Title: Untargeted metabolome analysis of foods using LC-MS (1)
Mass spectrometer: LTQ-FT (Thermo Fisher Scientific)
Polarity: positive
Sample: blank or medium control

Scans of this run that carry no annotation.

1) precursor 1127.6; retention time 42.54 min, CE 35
1067.5 | 100.0

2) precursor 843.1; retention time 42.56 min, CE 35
843.4 | 100.0
750.9 | 64.2
779.5 | 54.1
825.0 | 51.9
771.3 | 44.7
742.9 | 40.6
806.7 | 19.8
410.6 | 13.4

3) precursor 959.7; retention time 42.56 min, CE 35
897.9 | 100.0
764.7 | 88.3
931.0 | 70.3
635.4 | 51.7

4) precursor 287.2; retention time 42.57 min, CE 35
269.2 | 100.0
241.2 | 22.5
246.0 | 13.5
199.2 | 9.5
223.0 | 8.9
225.2 | 8.1
229.2 | 7.9
215.0 | 6.8
270.2 | 6.6
185.0 | 6.6
212.1 | 5.7
136.8 | 5.1
231.2 | 5.0
266.5 | 4.9
259.1 | 4.0
162.9 | 3.8
264.0 | 3.3
182.9 | 3.3
252.0 | 3.1
188.8 | 3.1
251.3 | 2.8
174.9 | 2.7

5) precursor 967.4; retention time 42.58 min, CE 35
881.7 | 100.0
347.1 | 36.0

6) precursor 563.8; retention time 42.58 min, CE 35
254.8 | 100.0
370.9 | 84.4
477.0 | 64.3
546.7 | 45.2
312.9 | 37.8

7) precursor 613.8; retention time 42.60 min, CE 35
575.3 | 100.0
466.9 | 85.4
595.1 | 76.3
558.0 | 34.6
356.4 | 21.5
596.4 | 19.3

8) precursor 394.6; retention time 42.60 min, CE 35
377.2 | 100.0
334.8 | 50.4
353.7 | 47.1
287.2 | 37.7
345.4 | 28.1
303.0 | 20.1

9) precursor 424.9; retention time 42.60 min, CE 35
407.4 | 100.0
257.1 | 34.4
382.7 | 25.2
362.1 | 25.1
353.3 | 20.8
424.6 | 20.0
366.8 | 15.9
394.9 | 14.8
232.4 | 10.7
247.1 | 9.4
147.2 | 9.0
345.2 | 8.4
160.0 | 8.1
365.5 | 7.8
269.1 | 7.5
288.2 | 7.2
408.3 | 7.0
280.2 | 6.9
364.7 | 6.2
361.1 | 5.2
167.1 | 3.9

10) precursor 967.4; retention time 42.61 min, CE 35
948.1 | 100.0
947.4 | 60.2
748.9 | 47.8
677.5 | 23.1
864.3 | 12.5
862.9 | 10.3
919.0 | 9.3

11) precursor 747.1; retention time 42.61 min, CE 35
553.0 | 100.0
343.0 | 97.5
364.0 | 86.9
711.1 | 71.5
703.6 | 38.8

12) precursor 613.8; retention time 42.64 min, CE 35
593.8 | 100.0
567.9 | 66.6
158.2 | 53.6
457.1 | 50.5
567.1 | 50.4
577.5 | 48.8
613.5 | 37.3
570.5 | 33.6
415.5 | 21.3
594.6 | 18.4
596.1 | 18.4

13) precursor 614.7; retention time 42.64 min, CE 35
597.3 | 100.0
592.0 | 81.3
507.4 | 59.8
614.5 | 36.8
596.5 | 23.6
381.2 | 19.8

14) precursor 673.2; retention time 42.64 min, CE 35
637.9 | 100.0
642.6 | 88.6
610.2 | 59.0
641.5 | 49.5
636.9 | 48.5
510.8 | 43.7
654.8 | 43.6
381.5 | 37.3
623.1 | 24.4
606.6 | 22.6
581.6 | 20.4
590.4 | 17.7
224.1 | 10.9
548.9 | 8.7

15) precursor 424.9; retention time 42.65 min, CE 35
407.4 | 100.0
416.4 | 54.2
143.1 | 50.1
403.0 | 48.5
381.7 | 29.3
246.9 | 22.8
389.3 | 19.9
309.3 | 18.6
123.1 | 17.6
245.0 | 17.1
371.1 | 16.5
392.7 | 14.6
268.3 | 13.5
365.5 | 12.9
360.8 | 11.4
230.1 | 11.2
405.8 | 10.3
366.3 | 10.3
267.5 | 7.1
312.0 | 6.0

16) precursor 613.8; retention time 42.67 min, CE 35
595.7 | 100.0
555.3 | 64.5
569.1 | 40.5
571.3 | 40.5
309.2 | 39.6
595.0 | 39.4
499.0 | 36.4
479.1 | 35.4
454.2 | 31.6
503.6 | 30.9
255.4 | 30.1
613.4 | 23.7
549.5 | 23.5
583.0 | 23.4
317.1 | 22.3
592.0 | 18.2
395.3 | 15.9
397.0 | 15.3
323.0 | 14.4
593.7 | 13.1
466.0 | 11.7
577.3 | 9.4

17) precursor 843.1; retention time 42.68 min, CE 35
247.6 | 100.0
834.8 | 76.8
824.9 | 53.3
348.0 | 27.1

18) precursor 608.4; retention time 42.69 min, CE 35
591.4 | 100.0
590.2 | 5.1
255.3 | 5.0
309.8 | 4.7
608.6 | 3.9
197.1 | 3.6
238.9 | 3.0
598.9 | 3.0
484.7 | 2.8
593.8 | 2.4
518.8 | 2.0

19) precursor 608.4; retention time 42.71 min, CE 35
591.3 | 100.0
309.2 | 4.6
176.9 | 3.1
352.9 | 2.5

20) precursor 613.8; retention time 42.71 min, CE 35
613.4 | 100.0
578.3 | 71.4
479.3 | 70.7
287.3 | 65.9
437.0 | 53.8
596.6 | 42.0
541.5 | 39.1
595.2 | 38.9
257.7 | 21.2

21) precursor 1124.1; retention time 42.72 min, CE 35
892.0 | 100.0
990.9 | 28.5
793.2 | 11.5

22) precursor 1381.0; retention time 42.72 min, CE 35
374.0 | 100.0

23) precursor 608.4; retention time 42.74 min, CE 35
591.3 | 100.0
257.1 | 2.5
309.1 | 2.3
589.9 | 2.2
265.0 | 2.0

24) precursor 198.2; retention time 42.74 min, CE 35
97.0 | 100.0
121.0 | 67.4
107.0 | 66.3
180.1 | 60.6
83.0 | 49.6
110.9 | 44.9
94.9 | 44.8
93.1 | 40.9
125.0 | 38.9
156.1 | 33.5
156.8 | 33.3
114.1 | 29.4
81.0 | 25.5
68.9 | 23.9
79.1 | 23.8
128.0 | 21.5
85.9 | 19.1
163.1 | 15.3
135.2 | 14.2
67.0 | 13.8
109.0 | 13.2
100.1 | 13.0

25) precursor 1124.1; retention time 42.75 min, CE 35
780.4 | 100.0
925.3 | 70.7
880.9 | 57.8
847.1 | 32.4

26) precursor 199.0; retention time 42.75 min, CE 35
158.0 | 100.0
181.1 | 26.9
97.0 | 17.6
82.9 | 17.1
111.0 | 16.3
163.1 | 16.1
157.0 | 13.0
180.2 | 10.3
95.0 | 9.8
120.9 | 9.4
164.3 | 9.1
67.1 | 6.9
114.1 | 6.2
108.1 | 5.9
153.1 | 5.7
138.9 | 5.5
98.2 | 4.8
94.0 | 4.5
171.1 | 4.4
125.1 | 4.3
80.6 | 4.2
155.0 | 3.6

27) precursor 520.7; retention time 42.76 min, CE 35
447.0 | 100.0
502.6 | 98.8
391.5 | 56.3
503.4 | 53.4
309.3 | 33.6
491.7 | 14.1
216.3 | 11.0

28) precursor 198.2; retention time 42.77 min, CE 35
97.0 | 100.0
83.1 | 85.1
121.0 | 81.6
94.9 | 80.9
107.0 | 75.4
156.8 | 61.9
163.1 | 55.7
92.9 | 49.0
135.1 | 46.9
180.1 | 42.4
111.1 | 41.5
81.0 | 37.4
114.1 | 35.4
128.1 | 35.2
124.9 | 25.5
85.9 | 23.0
110.3 | 22.8
96.2 | 19.4
109.0 | 19.3
70.9 | 19.3
68.8 | 18.5
99.9 | 17.7

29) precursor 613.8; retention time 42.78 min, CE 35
613.4 | 100.0
397.2 | 48.7
567.1 | 35.4
575.4 | 33.5
218.9 | 28.0
455.5 | 15.3

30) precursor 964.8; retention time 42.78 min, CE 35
841.9 | 100.0

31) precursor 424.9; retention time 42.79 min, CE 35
267.1 | 100.0
379.2 | 71.3
337.4 | 45.9
242.1 | 45.0
232.8 | 30.6
317.0 | 22.6

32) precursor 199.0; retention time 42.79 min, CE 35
157.9 | 100.0
135.1 | 25.9
141.0 | 22.2
95.1 | 16.9
181.1 | 15.7
155.4 | 15.3
152.7 | 9.6
180.2 | 9.2
123.1 | 9.1
121.4 | 9.1
81.0 | 8.4
99.9 | 6.6
104.8 | 6.3
128.1 | 6.3
116.9 | 5.8
101.1 | 5.1
83.9 | 4.2
110.9 | 4.2
98.0 | 4.2
131.0 | 3.8
107.3 | 3.8

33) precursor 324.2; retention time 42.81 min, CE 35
268.1 | 100.0
212.1 | 3.8

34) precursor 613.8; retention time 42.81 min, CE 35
591.2 | 100.0
613.7 | 40.5
596.3 | 39.3
597.2 | 38.2
559.1 | 29.1
598.2 | 21.7
237.0 | 20.2
604.1 | 11.6

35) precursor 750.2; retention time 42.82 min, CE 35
729.7 | 100.0
750.0 | 46.1
732.2 | 18.9
733.2 | 5.9

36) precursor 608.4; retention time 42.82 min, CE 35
591.3 | 100.0
592.4 | 44.8
568.0 | 7.8
371.2 | 5.8
265.4 | 3.7
220.8 | 3.5
254.9 | 3.2
564.3 | 2.8
503.6 | 2.5
177.1 | 2.5

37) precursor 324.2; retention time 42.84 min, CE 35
268.1 | 100.0

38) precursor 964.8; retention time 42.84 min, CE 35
792.9 | 100.0
926.2 | 57.2
704.4 | 35.7
625.0 | 17.5

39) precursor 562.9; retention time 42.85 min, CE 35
545.4 | 100.0

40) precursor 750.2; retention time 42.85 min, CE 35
694.7 | 100.0
705.0 | 67.0
707.6 | 27.1
750.1 | 26.4

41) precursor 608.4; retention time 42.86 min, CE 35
591.3 | 100.0
592.4 | 79.5
309.8 | 6.9
547.5 | 6.0
355.0 | 5.6
469.1 | 5.6
503.3 | 5.3
555.3 | 4.9
475.7 | 3.8
354.1 | 3.3
563.0 | 2.2
565.0 | 2.1

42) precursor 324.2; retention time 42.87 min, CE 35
268.2 | 100.0
212.1 | 2.8

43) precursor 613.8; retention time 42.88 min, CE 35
371.8 | 100.0
604.7 | 60.2
614.1 | 48.2
595.2 | 39.8
473.5 | 24.0
596.6 | 11.1
578.5 | 10.9

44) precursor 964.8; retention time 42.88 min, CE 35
794.5 | 100.0
937.6 | 86.5
945.8 | 39.5
593.9 | 16.1
946.6 | 16.1
796.0 | 10.1
486.7 | 9.4
572.8 | 9.2
648.5 | 8.5
693.9 | 6.2

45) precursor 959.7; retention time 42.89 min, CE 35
737.3 | 100.0
822.5 | 98.2
715.1 | 42.8
905.9 | 25.9
701.9 | 19.7
684.1 | 10.0

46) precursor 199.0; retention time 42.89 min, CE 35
157.9 | 100.0
181.1 | 23.9
120.9 | 17.5
95.2 | 10.9
83.1 | 10.5
96.9 | 10.4
107.0 | 9.6
79.0 | 9.0
155.8 | 8.4
69.0 | 8.1
84.1 | 7.6
114.0 | 7.5
111.1 | 7.4
180.2 | 6.1
128.1 | 5.3
81.1 | 4.8
79.8 | 4.7
59.1 | 3.8
153.2 | 3.8
84.8 | 3.6
94.0 | 3.6
163.1 | 3.1

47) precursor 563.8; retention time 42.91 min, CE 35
545.7 | 100.0
547.4 | 41.7
371.0 | 26.3
546.7 | 23.9
464.9 | 23.4
553.5 | 23.2
312.7 | 15.7
490.1 | 15.6
389.3 | 15.2
313.4 | 11.8
503.5 | 9.5
544.1 | 4.4
527.8 | 3.5
468.3 | 2.3

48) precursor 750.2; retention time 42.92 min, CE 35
728.8 | 100.0
731.8 | 95.4
724.6 | 51.6
570.2 | 44.1
714.4 | 26.5

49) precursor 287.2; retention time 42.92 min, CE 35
269.3 | 100.0
245.9 | 28.0
268.6 | 22.8
251.2 | 13.8
222.9 | 10.8
245.1 | 10.3
188.0 | 9.2
228.2 | 7.2
229.2 | 6.4
217.1 | 6.0
114.1 | 5.5
212.9 | 5.0
168.9 | 5.0
111.0 | 4.7
167.1 | 4.3
200.3 | 4.0
199.3 | 3.1
225.0 | 2.9
155.0 | 2.5

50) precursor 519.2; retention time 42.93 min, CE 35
500.9 | 100.0
370.2 | 22.3
380.8 | 10.6
348.4 | 7.5
241.1 | 6.3

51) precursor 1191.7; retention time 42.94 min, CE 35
1043.0 | 100.0

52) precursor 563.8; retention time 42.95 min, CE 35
547.4 | 100.0
544.9 | 57.3
546.0 | 47.4
459.6 | 22.5
325.4 | 22.1
554.9 | 21.1
517.0 | 19.3
518.9 | 18.2
473.9 | 16.3
371.3 | 14.9
536.3 | 14.5
411.5 | 14.4
313.5 | 14.2
476.8 | 13.7
255.1 | 12.6
428.7 | 9.7
470.4 | 9.3
527.2 | 6.8
521.2 | 4.9
243.5 | 4.4

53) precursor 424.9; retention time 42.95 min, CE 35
407.1 | 100.0
413.4 | 58.6
379.3 | 39.7
341.9 | 29.8
135.3 | 25.8
283.1 | 16.4
393.2 | 16.4
415.2 | 15.5
408.3 | 14.8
406.1 | 14.6
297.1 | 13.7
240.9 | 12.4
132.8 | 8.8
173.1 | 7.7

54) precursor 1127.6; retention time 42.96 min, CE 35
982.1 | 100.0
1091.2 | 31.8
693.3 | 31.6

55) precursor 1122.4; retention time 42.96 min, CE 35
990.0 | 100.0
789.9 | 57.8
1122.2 | 57.0
990.9 | 48.0
688.3 | 19.7
579.8 | 14.6
876.1 | 13.5

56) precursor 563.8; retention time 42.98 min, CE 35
528.0 | 100.0
534.5 | 85.5
488.9 | 67.9
413.5 | 28.5
499.1 | 21.5
371.0 | 12.4

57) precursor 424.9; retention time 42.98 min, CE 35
407.2 | 100.0
155.2 | 82.0
389.7 | 50.2
344.3 | 48.8
295.9 | 45.0
206.1 | 39.8
388.6 | 31.9
159.3 | 28.0
203.3 | 26.0
383.0 | 24.2
232.6 | 24.1
368.1 | 21.7
408.2 | 20.8
339.9 | 20.0
406.0 | 19.8
291.2 | 16.0
173.2 | 13.1
253.0 | 13.0
242.1 | 9.7
299.1 | 7.1
335.3 | 4.6

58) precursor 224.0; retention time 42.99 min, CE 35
182.9 | 100.0
207.2 | 51.8
174.8 | 24.1
208.0 | 8.8
182.0 | 6.5
183.8 | 6.4
205.4 | 5.0

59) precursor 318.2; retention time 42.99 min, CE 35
301.1 | 100.0
290.3 | 68.3
300.0 | 65.9
276.9 | 62.8
269.1 | 55.3
283.0 | 40.2
163.9 | 40.1
184.8 | 35.8
303.4 | 29.5
275.0 | 22.5
141.1 | 20.1
239.1 | 15.4

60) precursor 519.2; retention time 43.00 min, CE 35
503.3 | 100.0
500.8 | 90.0
481.1 | 53.5
267.4 | 53.2
442.9 | 39.0
447.6 | 39.0
488.8 | 35.0
483.4 | 27.4
280.9 | 22.8
501.9 | 22.8
434.8 | 12.9

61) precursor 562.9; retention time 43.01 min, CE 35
563.3 | 100.0
545.3 | 77.6
544.2 | 36.3
148.4 | 23.6
534.7 | 21.9
548.0 | 15.4
461.1 | 11.4
230.7 | 10.4
465.4 | 7.3

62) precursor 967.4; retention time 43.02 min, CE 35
874.2 | 100.0

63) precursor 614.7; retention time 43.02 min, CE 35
597.2 | 100.0
501.1 | 54.3
500.0 | 41.8
504.8 | 35.6
327.5 | 29.0
509.2 | 28.6
555.4 | 19.9
566.2 | 14.8
581.1 | 14.2
428.1 | 13.7
380.4 | 12.2
579.4 | 12.1
357.1 | 11.1
213.9 | 9.6
595.4 | 9.5
596.2 | 9.0
576.1 | 9.0
389.1 | 7.4
